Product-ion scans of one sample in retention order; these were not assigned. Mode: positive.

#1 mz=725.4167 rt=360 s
102.0604	52
104.0605	10
115.0881	100
116.0968	8
185.0917	8
187.1441	13
197.1232	10
198.1230	29
202.1187	8
208.1080	8
226.1176	66
227.1224	15
231.0998	11
248.0914	8
253.2555	8
327.1665	9
336.1372	7
341.3065	8
382.2953	36
383.2927	8
496.3568	10
518.3589	28
519.3621	15
526.2542	12
534.7722	16
535.2688	8
535.7951	9
551.4150	7
551.4993	74
552.5074	14
553.5086	14
558.2889	7
576.2803	7
711.9264	8
714.4366	9
725.4188	25

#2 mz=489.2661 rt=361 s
101.0780	40
102.0392	48
102.0580	94
109.1019	32
123.1214	61
131.0071	37
135.1211	33
137.0732	60
153.9978	33
206.1009	39
208.1157	49
209.0918	100
210.0818	43
235.2397	32
243.1099	71
279.1461	36
299.2622	32
309.1602	33
388.1593	32
389.8432	32
412.1891	44
415.1752	41
420.1842	50
428.1557	34
430.1533	46
430.1829	37
441.6945	62
447.1758	58
449.7152	51
450.1805	46
450.7022	54
463.6859	44
469.2000	44
472.2053	35
481.1876	42
485.6981	33

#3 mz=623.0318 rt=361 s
287.9450	6
289.9414	7
290.9275	4
311.9477	5
331.9528	12
351.9584	8
352.9419	4
353.9525	5
373.9637	4
393.9683	23
413.9759	14
415.9718	17
416.9626	4
455.9868	19
457.9829	8
475.9926	26
477.9892	40
478.9780	5
540.0056	100
541.0086	13
558.0178	35
559.0153	5
623.0312	90

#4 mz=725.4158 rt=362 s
102.0591	89
115.0898	100
117.0979	8
180.1191	7
187.1467	37
198.1272	7
201.1213	8
209.0927	10
215.1406	9
226.1178	56
227.1162	12
231.0515	8
231.1023	17
239.2330	16
245.1338	7
251.2301	7
309.1493	15
313.2696	9
354.3166	11
355.3173	8
381.3145	8
382.2953	35
383.2934	15
396.2354	8
398.2808	7
493.2235	10
496.3519	8
518.3679	15
519.3654	15
526.7599	7
534.7591	10
535.7803	7
551.5042	45
552.5092	33
576.3011	9
725.4105	25

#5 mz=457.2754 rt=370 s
153.0602	6
174.8924	6
181.1272	8
188.1288	7
228.0324	6
237.0148	5
247.0918	7
257.7628	5
332.2202	5
419.1755	7
457.2784	100

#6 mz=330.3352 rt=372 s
102.0945	3
106.0908	3
107.0506	2
109.0140	3
112.0878	2
125.0633	2
164.1534	3
176.0712	2
179.1080	3
212.2374	3
215.1447	2
228.1190	3
230.2176	3
230.2534	8
231.2483	4
246.1189	3
268.2968	8
286.2987	5
310.3112	18
311.2745	3
311.3074	3
312.3223	18
313.2350	2
313.3266	8
328.3164	2
330.3336	100

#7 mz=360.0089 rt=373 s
102.0911	2
106.0888	2
130.9972	1
135.1241	2
163.0757	4
177.1661	1
187.0487	2
202.0923	2
211.9956	2
267.2586	2
269.2365	1
275.1556	1
277.0276	2
277.0727	2
277.1854	1
295.0450	1
295.0927	4
296.0749	2
297.0789	1
299.1605	5
300.3057	1
311.0877	1
313.3268	1
315.1110	3
339.3429	5
340.3401	2
351.1329	2
356.3503	4
357.3544	100
358.3579	21

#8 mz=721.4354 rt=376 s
102.0592	12
109.1079	8
115.0886	39
116.0941	7
153.0990	7
168.0660	6
169.1384	8
182.0815	9
185.0913	6
187.1409	8
195.0036	80
198.1234	18
199.1220	7
213.0817	7
226.1188	77
227.1215	12
231.0987	16
239.2352	13
278.1543	6
285.2409	9
309.1522	11
312.1543	8
313.2775	11
327.1646	24
345.0390	6
396.3169	15
398.2803	6
422.2452	6
422.3607	11
551.5043	100
552.4633	11
552.5051	24
575.3191	12
576.3234	7
719.3808	8
721.4368	8

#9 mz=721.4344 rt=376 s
102.0568	12
115.0902	39
169.1373	6
187.1456	13
195.0000	32
198.1253	33
199.1273	6
201.1247	4
203.1012	5
212.1050	4
226.1187	100
227.1203	8
229.1096	5
231.0985	15
232.1035	4
239.2392	5
283.1460	4
299.1678	6
309.1562	13
310.1390	6
312.1509	4
327.1664	14
328.1610	4
330.1686	11
396.3088	30
397.3087	7
510.3860	6
523.7834	8
524.4785	4
551.5031	40
552.5086	5
558.2924	6
575.3278	9
576.3113	4
707.9281	6
721.4314	6

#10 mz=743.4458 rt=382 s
102.0566	17
115.0898	36
157.0643	6
165.0888	4
169.1302	7
187.1441	6
195.0034	100
198.1237	9
198.9739	13
226.0706	5
226.1176	54
227.1252	7
229.1213	6
231.1025	14
282.1384	6
292.1251	6
309.1525	11
310.1342	5
310.3098	20
327.1585	16
343.1745	5
412.3425	13
414.9731	5
422.3271	6
440.3299	17
441.2702	5
465.2423	5
530.2609	5
551.4536	5
551.5015	12
552.5173	11
558.2988	10
570.7684	5
576.3148	5
607.3065	9
739.4445	10

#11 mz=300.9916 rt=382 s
102.0923	9
113.0654	4
121.0151	7
122.0112	6
140.0264	5
152.9980	5
155.0197	24
165.9549	11
165.9774	77
166.9890	8
167.9744	10
168.0839	5
171.0136	100
172.9920	4
189.0253	5
207.0058	5
211.0655	4
221.1015	8
237.0758	4
237.0921	8
268.0025	5
284.2953	6
285.1657	4
298.3429	6
300.9875	54

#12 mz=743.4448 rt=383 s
109.1048	4
115.0922	10
125.1327	4
163.0741	7
184.0789	4
194.0847	4
195.0022	100
198.0781	5
198.9760	4
208.1090	4
215.1299	4
226.1176	10
244.1478	4
309.1540	6
327.1586	6
365.1284	6
375.9887	5
385.1748	6
401.2309	4
412.3490	6
413.2668	4
440.3433	5
455.1331	4
462.2960	4
484.2098	4
489.2620	5
536.2962	4
551.5052	12
552.5112	6
569.3210	4
600.2390	4
607.2638	5
624.3381	4
739.4457	6
740.4458	10
741.4541	3

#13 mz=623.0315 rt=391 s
125.9959	4
247.9336	3
269.9370	4
287.9474	6
289.9432	8
291.9369	5
292.9214	3
329.9552	4
331.9522	10
333.9491	4
349.9622	4
351.9593	10
352.9426	3
353.9533	5
373.9604	5
393.9690	20
395.9662	4
411.9830	3
413.9752	12
415.9730	14
455.9860	20
457.9807	7
475.9946	22
477.9891	38
478.9855	5
540.0057	100
541.0043	10
558.0186	27
623.0315	80

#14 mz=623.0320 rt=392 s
125.9934	3
245.9385	4
247.9310	3
269.9395	5
287.9462	5
289.9413	9
290.9276	5
291.9373	5
329.9565	4
331.9517	11
333.9439	3
351.9587	8
353.9564	5
354.9422	3
373.9629	4
393.9676	22
395.9624	4
413.9754	16
415.9713	16
455.9871	23
457.9845	6
475.9942	23
477.9865	39
478.9850	5
540.0053	100
541.0085	10
558.0157	34
559.0228	4
623.0320	82

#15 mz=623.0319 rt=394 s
125.9947	3
269.9362	3
287.9471	4
289.9428	10
290.9258	4
291.9364	6
292.9259	4
309.9492	4
311.9458	4
329.9554	4
331.9524	13
333.9492	4
351.9604	10
352.9436	3
353.9510	5
373.9646	5
391.9726	3
393.9694	20
395.9610	3
413.9745	14
415.9728	14
455.9868	21
457.9850	7
475.9929	22
477.9886	39
478.9897	4
540.0056	100
541.0058	15
558.0177	32
559.0216	5
623.0324	87

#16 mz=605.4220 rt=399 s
133.0993	2
190.0324	2
225.0803	2
229.0361	2
273.9979	2
285.2307	2
290.7794	1
295.1114	2
299.2013	2
325.2273	2
425.2139	2
509.0472	2
553.9663	2
592.2375	2
605.4237	100

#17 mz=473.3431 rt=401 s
102.0580	6
190.9606	5
205.9747	5
206.1090	5
229.0997	5
237.1073	5
246.9988	5
251.0460	14
252.0456	6
276.0805	5
299.2595	8
307.1087	19
358.2196	5
363.1702	8
410.3365	5
415.7968	5
473.3448	100

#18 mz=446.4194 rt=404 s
110.0775	2
132.1031	14
141.1698	2
146.1201	10
168.8663	2
232.8615	2
233.0527	3
245.1236	2
322.3489	5
328.0432	2
340.3597	8
341.3563	3
357.2197	2
384.3822	93
385.3161	4
385.3876	32
386.3830	3
428.4078	2
444.3369	5
446.4185	100

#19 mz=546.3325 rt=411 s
244.2275	1
263.0480	9
281.0580	2
319.1076	42
320.0797	2
320.1121	5
321.1143	2
337.1138	2
375.1703	100
376.1754	18
377.1798	2
393.1827	1
394.1903	1
431.2364	17
432.2013	2
432.2364	3
487.2992	2
488.2916	2
509.2778	4

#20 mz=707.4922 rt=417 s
95.0897	7
109.1074	14
111.1247	4
123.1168	7
137.1346	11
165.1599	7
203.1031	5
222.2269	5
225.0435	4
225.2183	8
226.1239	6
229.0501	4
231.0968	5
239.2383	11
243.1061	6
285.2456	4
299.2403	5
299.2664	6
336.9531	5
352.8101	5
439.1476	4
451.2184	5
457.2452	5
473.3968	5
504.6588	5
523.4600	6
537.4041	6
537.4811	82
538.4484	4
538.4920	22
551.5036	29
552.5027	12
590.2746	5
637.3296	5
637.3647	6
707.4927	100

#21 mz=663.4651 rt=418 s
139.0782	3
180.0503	3
199.1796	3
312.3056	4
339.2650	3
375.1852	3
385.8597	2
413.2383	3
524.4630	6
564.5081	3
622.0197	10
663.4634	100

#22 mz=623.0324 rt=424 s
204.9729	5
287.9463	4
289.9414	7
290.9256	6
291.9353	4
292.9225	4
329.9559	5
331.9531	12
351.9600	11
353.9575	4
373.9607	4
391.9737	4
393.9694	25
395.9682	4
413.9767	18
415.9740	16
455.9884	19
457.9803	8
475.9923	27
477.9880	40
478.9850	4
540.0057	100
541.0093	13
558.0161	34
623.0327	95

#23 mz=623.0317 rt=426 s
245.9357	4
269.9394	5
287.9475	4
289.9436	5
290.9260	5
291.9382	4
329.9575	4
331.9530	15
333.9491	5
349.9625	4
351.9578	12
353.9544	8
393.9705	24
395.9638	4
413.9751	15
415.9713	13
455.9859	20
457.9821	6
475.9935	23
477.9884	38
478.9848	7
540.0058	100
541.0078	16
558.0165	34
623.0328	93

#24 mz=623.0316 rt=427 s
125.9940	5
168.0036	3
204.9728	3
245.9354	4
247.9288	3
269.9331	5
274.9330	3
287.9456	5
289.9420	8
290.9251	5
291.9348	4
292.9232	3
329.9557	4
331.9525	14
333.9467	5
349.9621	4
351.9581	11
352.9458	3
353.9542	6
371.9658	3
373.9601	5
393.9688	26
395.9590	5
411.9781	3
413.9762	18
415.9702	14
455.9862	23
457.9802	6
475.9914	27
477.9896	39
478.9883	5
540.0040	100
541.0067	11
558.0154	34
559.0137	5
623.0306	74

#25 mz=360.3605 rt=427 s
143.0864	3
202.0087	4
257.2300	4
261.1979	3
268.2635	6
268.2975	100
269.3039	11
300.1678	4
305.1037	3
305.1390	3
317.1696	3
358.3670	8
360.3586	78

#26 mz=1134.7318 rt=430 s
155.0112	5
185.1313	5
186.1565	8
194.9979	8
199.1814	5
285.2373	5
299.2318	8
328.2455	6
336.2144	5
356.2505	9
357.2488	8
385.8306	6
442.2551	5
536.3550	5
551.5064	10
739.4673	6
747.5017	7
779.4695	11
780.4055	5
780.4938	7
798.5488	5
818.4818	21
819.4879	7
884.4522	5
898.0364	5
1016.6190	6
1062.6685	6
1134.7299	100

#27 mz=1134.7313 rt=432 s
187.1028	2
194.9987	4
211.1308	2
216.9868	2
227.1655	2
298.1380	2
328.2470	2
356.2352	4
357.2352	3
424.2256	2
463.2482	3
463.3280	2
469.3275	5
470.3701	2
554.3605	2
583.4199	2
649.0838	2
681.4645	3
739.4638	2
746.4279	3
746.4951	5
747.5203	3
777.4887	3
779.4886	15
780.4872	8
780.5548	2
781.5027	4
818.3305	3
818.4916	16
819.4931	15
820.5059	4
1062.6368	3
1063.6501	2
1096.7587	3
1132.7164	12
1134.7379	100

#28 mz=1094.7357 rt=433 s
186.1523	40
199.1814	15
200.1845	9
201.1218	15
207.1094	10
226.2122	10
227.1737	34
244.9583	10
299.2251	9
328.1814	28
356.2411	80
357.2423	22
395.2755	12
414.2570	24
441.2655	79
442.2647	26
451.3067	12
459.2688	9
469.2620	9
469.3214	100
470.3240	41
471.3216	11
513.3273	16
526.3660	14
554.3483	18
582.4085	69
583.3835	14
622.0340	10
678.2319	9
681.4345	10
681.4829	15
739.4458	10
767.4888	9
1060.5898	9
1076.7438	8
1094.7385	30

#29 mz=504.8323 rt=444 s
102.0566	19
121.1037	10
130.0521	10
132.1009	9
177.1624	8
183.1123	8
185.1664	19
195.1731	66
196.1794	11
197.1279	7
199.1801	60
200.1739	12
201.1234	88
212.2019	8
213.1608	12
215.1044	13
227.1744	100
228.1786	17
229.1172	40
243.1312	7
245.1855	29
267.2414	7
295.2367	8
296.2223	18
324.2130	48
325.2144	11
326.2439	8
328.1845	31
329.1920	11
342.2176	28
395.2621	12
409.2932	9
423.2557	8
437.3018	8
441.2732	37
455.3040	17

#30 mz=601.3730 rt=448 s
106.9565	4
107.0556	18
125.1017	4
149.0609	9
150.0653	5
159.0826	8
161.0846	6
163.1105	43
164.1112	10
177.1262	7
184.8901	4
215.1285	4
219.0967	5
219.1718	8
231.1667	5
267.1220	100
268.1294	9
269.2021	4
285.1351	4
295.1473	6
301.0681	4
321.1133	4
323.1833	86
324.1826	8
352.9862	5
415.1738	7
417.1788	5
441.1625	4
471.2357	9
472.1994	4
527.2976	7
599.4130	6

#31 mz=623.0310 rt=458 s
204.9737	4
269.9363	5
287.9475	6
289.9454	11
290.9254	5
291.9368	5
309.9512	4
311.9469	4
329.9597	5
331.9514	13
333.9480	4
351.9594	8
352.9439	4
353.9557	7
373.9631	5
391.9742	4
393.9684	24
395.9622	5
413.9737	15
415.9710	14
455.9871	20
457.9807	8
475.9927	27
477.9871	40
478.9861	5
540.0051	100
541.0099	11
558.0158	34
559.0185	4
623.0319	95

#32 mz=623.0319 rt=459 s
125.9926	4
204.9753	5
247.9315	5
248.9764	3
269.9380	4
274.9302	5
287.9478	4
289.9408	8
290.9260	4
291.9421	5
309.9449	5
329.9535	4
331.9497	10
333.9482	4
349.9604	4
351.9589	10
353.9561	5
371.9629	4
373.9651	5
391.9753	3
393.9681	25
395.9626	6
411.9770	4
413.9755	14
415.9711	16
416.9565	3
455.9854	24
457.9825	6
475.9921	27
477.9870	36
478.9870	6
540.0052	100
541.0067	11
558.0158	37
559.0164	5
623.0306	91

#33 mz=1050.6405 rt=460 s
98.9872	1
130.0574	1
173.0198	1
229.1209	2
281.0368	1
296.2048	1
299.0513	1
338.2429	1
356.2430	1
357.3066	1
358.3293	1
360.2133	2
362.2210	1
395.2572	1
441.2301	1
441.2697	2
443.0916	1
451.3054	2
459.2748	1
582.4196	2
685.4467	6
686.4542	3
707.4352	2
995.6957	1
1022.5637	1
1022.6779	5
1023.7003	3
1030.6385	1
1044.6611	3
1045.4590	2
1045.6659	81
1046.4987	1
1046.6663	100
1047.5308	1
1047.6689	45
1048.6687	14

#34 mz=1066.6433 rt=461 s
195.0052	6
199.1732	6
227.1687	7
328.1888	6
338.2189	5
342.2017	6
405.3149	5
423.2415	8
441.2655	7
469.2625	7
469.3167	8
554.3480	6
564.4002	7
572.3616	5
579.5370	4
582.4065	5
584.4152	5
663.4828	6
684.4673	6
685.4557	12
686.4515	6
706.4523	4
724.3962	5
724.4588	5
923.5895	5
1022.6658	8
1023.6866	8
1044.5817	5
1044.6655	10
1045.6749	7
1048.6036	11
1049.6228	7
1061.6282	8
1062.6534	9
1063.6565	6
1066.6461	100

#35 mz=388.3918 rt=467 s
165.0312	6
179.0509	4
190.9644	5
259.1619	6
296.3289	88
297.3320	17
298.3369	7
388.3936	100

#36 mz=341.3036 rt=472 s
95.0921	11
97.0687	12
103.0810	10
105.0747	7
107.0901	5
111.0816	6
111.1190	16
121.1012	6
124.1272	7
155.1465	6
173.1503	7
197.2212	6
219.1231	7
219.8364	5
249.2578	8
285.2762	21
297.3362	7
341.3020	100

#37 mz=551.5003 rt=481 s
95.0869	10
97.1052	7
109.1057	9
111.1195	5
132.0831	5
137.1320	8
165.1630	6
221.2337	5
223.0627	4
271.0881	5
298.3586	5
319.1113	5
325.3102	7
360.1231	4
384.1475	4
386.0957	4
401.2338	10
402.2346	6
414.1332	5
414.2160	6
425.1953	13
453.3609	4
464.2209	5
465.2753	4
479.2081	4
485.2144	8
497.1801	6
549.1962	6
549.2609	9
549.3177	100
549.4311	4
551.5043	22

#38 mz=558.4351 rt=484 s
102.0946	2
256.2625	100
257.2657	18
258.2686	2
558.4347	32

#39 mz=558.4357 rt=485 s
102.0941	2
256.2624	100
257.2659	18
258.2699	2
558.4351	27

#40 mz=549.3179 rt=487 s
95.0895	13
99.0816	4
104.0736	4
109.1061	4
110.1104	3
137.1365	7
151.1574	3
207.2147	3
239.2331	13
254.0286	3
261.2169	3
283.0942	3
293.1453	4
298.3480	3
316.1708	4
317.1559	4
357.1978	4
401.2220	8
483.2054	4
549.3168	100

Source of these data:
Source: Bacillus subtilis
Instrument: maXis
Study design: Bacillus subtilis EA-CB0015 morphotype strains (ML, S, T, and the combined MLDT) were compared with the wild type. Intracellular and extracellular methanol-water extracts were profiled by LC-MS/MS to see how metabolite profiles differ between morphotypes.
Strain: EA-CB0015
Genotype: morphotype S
Project: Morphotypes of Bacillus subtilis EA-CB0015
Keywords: Bacillus subtilis, Morphotype B. subtilis
